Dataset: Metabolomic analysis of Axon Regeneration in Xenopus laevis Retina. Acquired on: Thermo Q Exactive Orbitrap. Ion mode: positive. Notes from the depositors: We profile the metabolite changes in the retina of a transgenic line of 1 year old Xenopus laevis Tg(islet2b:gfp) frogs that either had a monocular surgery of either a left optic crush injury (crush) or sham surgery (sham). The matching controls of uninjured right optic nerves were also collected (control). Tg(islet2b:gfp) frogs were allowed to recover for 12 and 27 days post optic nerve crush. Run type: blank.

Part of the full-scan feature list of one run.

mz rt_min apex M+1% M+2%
320.8792 4.14 2.4e5 - -
332.2119 4.16 7.8e5 - -
142.0398 4.16 5.9e5 - -
354.9524 4.16 4.1e5 - -
123.5453 4.16 3.8e5 - -
148.0967 4.16 3.6e5 - -
85.0846 4.16 3.4e5 - -
181.5082 4.16 3.3e5 - -
315.1775 4.16 3.2e5 - -
168.9803 4.16 2.2e5 - -
198.0102 4.19 1.7e5 - -
109.0227 4.21 1.0e6 - -
154.9901 4.21 3.8e5 - -
130.0376 4.21 3.4e5 - -
122.5496 4.21 3.1e5 - -
86.0606 4.21 2.2e5 - -
179.0351 4.23 6.4e5 - -
325.9614 4.23 4.5e5 - -
162.0086 4.23 4.3e5 - -
107.9671 4.23 2.1e5 - -
229.9179 4.27 1.8e5 - -
241.9437 4.29 1.0e5 - -
134.1175 4.31 1.9e5 - -
177.9960 4.31 1.4e5 - -
253.9622 4.31 1.4e5 - -
104.1073 4.33 1.0e6 - -
141.1021 4.33 9.9e5 - -
85.0766 4.33 7.5e5 - -
169.1334 4.33 6.9e5 - -
157.0971 4.33 5.6e5 - -
335.1302 4.33 4.1e5 - -
347.1825 4.33 3.8e5 - -
194.1287 4.33 3.8e5 - -
279.0846 4.33 3.5e5 - -
121.9745 4.33 3.3e5 - -
365.1568 4.33 2.8e5 - -
154.0974 4.33 2.8e5 - -
224.1755 4.33 2.7e5 - -
557.1789 4.33 2.6e5 - -
375.1616 4.33 2.5e5 - -
277.1045 4.33 2.4e5 - -
511.0851 4.33 2.3e5 - -
264.0920 4.33 2.3e5 - -
321.1306 4.33 2.1e5 - -
275.1304 4.33 2.0e5 - -
157.1334 4.33 2.0e5 - -
164.1280 4.33 2.0e5 - -
208.1178 4.33 2.0e5 - -
167.1178 4.33 1.9e5 - -
114.1044 4.33 1.8e5 - -
243.0990 4.33 1.7e5 - -
127.0866 4.33 1.6e5 - -
409.1829 4.33 1.5e5 - -
392.1962 4.33 1.5e5 - -
99.0921 4.33 1.5e5 - -
432.2799 4.33 1.2e5 - -
634.4516 4.33 1.1e5 - -
174.9379 4.33 1.1e5 - -
123.9716 4.33 1.1e5 - -
222.9645 4.36 8.6e5 - -
317.0488 4.36 1.8e5 - -
106.9509 4.36 1.6e5 - -
158.9640 4.36 1.5e5 - -
96.9222 4.36 1.5e5 - -
207.9891 4.38 2.0e5 - -
154.9771 4.40 6.4e5 - -
232.1153 4.40 4.4e5 - -
329.1720 4.40 3.7e5 - -
193.9735 4.40 2.9e5 - -
241.2033 4.40 2.8e5 - -
224.9228 4.40 1.9e5 - -
230.1649 4.40 1.8e5 - -
197.1476 4.40 1.6e5 - -
120.1020 4.40 1.5e5 - -
357.2396 4.40 1.3e5 - -
236.9801 4.40 1.2e5 - -
238.9384 4.40 1.1e5 - -
226.0727 4.40 1.0e5 - -
285.3260 4.42 5.5e5 - -
249.9754 4.42 3.2e5 - -
165.1385 4.42 2.1e5 - -
254.1595 4.42 2.0e5 - -
255.2189 4.42 1.7e5 - -
245.1147 4.42 1.5e5 - -
219.0568 4.42 1.4e5 - -
271.1302 4.42 1.2e5 - -
181.9839 4.42 1.1e5 - -
113.1055 4.42 1.1e5 - -
185.9832 4.42 9.1e4 - -
195.9990 4.42 8.4e4 - -
333.2993 4.42 8.0e4 - -
200.0043 4.42 6.8e4 - -
138.0661 4.44 9.5e5 - -
271.3104 4.44 8.5e5 19 -
95.0244 4.44 3.7e5 - -
234.9999 4.44 1.6e5 - -
171.1980 4.44 1.6e5 - -
131.1179 4.44 1.5e5 - -
67.0298 4.44 1.2e5 - -
146.0810 4.44 9.3e4 - -
149.0821 4.44 8.8e4 - -
186.0072 4.44 6.8e4 - -
199.0388 4.44 6.4e4 - -
203.0677 4.44 5.8e4 - -
120.0558 4.46 2.4e5 - -
79.0297 4.46 1.5e5 - -
73.0767 4.46 7.0e4 - -
206.1021 4.46 5.7e4 - -
130.0975 4.50 1.7e5 - -
79.0423 4.50 7.6e4 - -
105.0445 4.50 6.3e4 - -
89.0795 4.50 5.2e4 - -
208.1806 4.53 2.1e5 - -
136.0505 4.53 2.1e5 - -
145.1699 4.53 1.3e5 - -
96.0578 4.53 4.7e4 - -
96.0561 4.55 3.0e5 - -
178.1072 4.55 8.4e4 - -
119.1261 4.55 4.9e4 - -
328.2534 4.57 5.4e4 - -
289.1407 4.59 8.3e5 12 -
202.1911 4.59 2.5e5 - -
103.1233 4.59 2.3e5 - -
343.2241 4.59 1.4e5 - -
384.1716 4.59 1.3e5 - -
190.1072 4.59 6.9e4 - -
302.0781 4.59 4.9e4 - -
85.0676 4.59 4.5e4 - -
128.1264 4.61 9.6e5 - -
405.2085 4.61 5.4e5 30 -
173.1647 4.61 4.7e5 - -
161.1647 4.61 4.2e5 - -
305.1477 4.61 3.0e5 - -
231.0991 4.61 1.6e5 - -
168.1493 4.61 1.3e5 - -
150.1123 4.61 1.3e5 - -
117.1388 4.61 1.2e5 - -
319.1633 4.61 1.2e5 - -
156.1130 4.61 1.0e5 - -
139.0864 4.61 7.0e4 - -
354.1481 4.61 6.5e4 - -
111.1170 4.61 6.3e4 - -
256.1596 4.61 6.1e4 - -
343.0453 4.61 6.0e4 - -
355.1239 4.61 5.8e4 - -
76.0763 4.61 4.6e4 - -
287.0620 4.63 2.5e5 - -
294.0615 4.63 2.2e5 47 -
98.0434 4.63 1.1e5 - -
262.0808 4.63 1.0e5 - -
154.1337 4.63 9.8e4 - -
108.0685 4.63 9.6e4 - -
82.0423 4.63 8.6e4 - -
126.1108 4.63 8.4e4 - -
217.1068 4.63 7.0e4 - -
164.0067 4.63 6.4e4 - -
590.4254 4.63 6.2e4 - -
208.1622 4.63 6.0e4 - -
458.3468 4.63 5.1e4 - -
167.1541 4.65 9.1e5 - -
139.0694 4.65 8.2e4 - -
287.2213 4.65 5.4e4 - -
128.1200 4.68 9.2e4 - -
301.2846 4.68 7.5e4 - -
388.0899 4.68 6.3e4 - -
96.0578 4.68 5.9e4 - -
138.0913 4.68 5.8e4 - -
100.0397 4.70 2.0e5 - -
264.0919 4.70 7.4e4 - -
83.0678 4.72 1.1e5 - -
144.9974 4.72 9.3e4 - -
366.3208 4.72 6.3e4 - -
205.9935 4.72 4.0e4 - -
310.2298 4.74 6.1e4 - -
249.1693 4.76 9.4e4 - -
235.1537 4.76 6.8e4 - -
194.1466 4.76 6.4e4 - -
428.2673 4.78 7.7e4 - -
101.1158 4.78 7.1e4 - -
308.2791 4.78 6.7e4 - -
279.1057 4.78 5.6e4 - -
146.9972 4.78 4.9e4 - -
316.0823 4.85 1.3e5 - -
83.0680 4.85 6.8e4 - -
83.0669 4.85 5.8e4 - -
280.9928 4.85 4.3e4 - -
147.9772 4.87 3.3e5 - -
213.0180 4.87 9.1e4 - -
114.1046 4.87 7.3e4 - -
351.3293 4.87 7.3e4 - -
368.1769 4.87 7.1e4 - -
113.0712 4.87 6.3e4 - -
77.0391 4.87 5.1e4 - -
202.0537 4.87 4.4e4 - -
69.0454 4.89 1.9e5 - -
240.1438 4.89 1.6e5 - -
100.0873 4.89 1.5e5 - -
188.0067 4.89 1.4e5 - -
378.3572 4.89 8.9e4 - -
114.0664 4.89 8.7e4 - -
